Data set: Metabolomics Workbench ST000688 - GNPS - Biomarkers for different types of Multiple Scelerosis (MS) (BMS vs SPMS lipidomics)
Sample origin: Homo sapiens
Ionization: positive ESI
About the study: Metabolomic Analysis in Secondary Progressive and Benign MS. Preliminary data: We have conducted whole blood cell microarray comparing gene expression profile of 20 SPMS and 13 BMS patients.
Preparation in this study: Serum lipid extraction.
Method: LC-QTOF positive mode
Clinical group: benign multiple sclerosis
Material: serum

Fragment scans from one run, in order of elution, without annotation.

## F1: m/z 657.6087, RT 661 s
Minor [0-10%]: 121.0995 135.1155 147.1168 149.1303 161.1313 175.1468 189.1629 215.1797 243.2082 259.2401 287.2687 370.3529 622.4247 655.4976 | Intermediate [10-50%]: 289.2712 369.3503 | Dominant [50-100%]: 657.6125

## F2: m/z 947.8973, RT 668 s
Minor [0-10%]: 563.5034 575.5028 576.5096 590.5244 591.5286 592.5333 605.5507 606.5546 634.5779 645.5826 646.5850 649.6082 650.6152 659.6080 661.6109 676.6349 688.6302 930.8504 944.7927 | Intermediate [10-50%]: 577.5166 578.5203 603.5334 604.5362 647.5957 660.5975 673.6100 | Dominant [50-100%]: 648.5968 674.6156

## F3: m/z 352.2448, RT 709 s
Minor [0-10%]: 80.9509 86.0970 88.1116 149.0251 195.1209 270.0088 291.9633 292.9215 292.9698 335.1829 335.2784 335.3018 | Intermediate [10-50%]: 352.2425 | Dominant [50-100%]: 74.0968

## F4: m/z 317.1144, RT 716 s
Minor [0-10%]: 80.9498 88.1124 98.9756 102.1287 109.1004 174.0135 196.9414 196.9735 214.9568 233.0289 243.2074 256.8814 256.9305 257.0032 257.1194 257.2496 258.2470 258.9875 271.2102 274.9732 282.2504 292.9832 299.1617 299.2097 300.1405 302.1059 | Intermediate [10-50%]: 256.9639 | Dominant [50-100%]: 317.1148

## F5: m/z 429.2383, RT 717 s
Minor [0-10%]: 88.1130 89.1164 149.0938 163.1098 165.0899 177.0954 186.1201 191.1051 205.1224 215.1268 309.1743 309.2770 310.2793 320.2037 321.2104 343.9305 343.9398 346.9871 368.9627 368.9840 369.1185 369.1331 369.2330 371.1614 371.2414 383.3243 394.2300 | Dominant [50-100%]: 429.2389
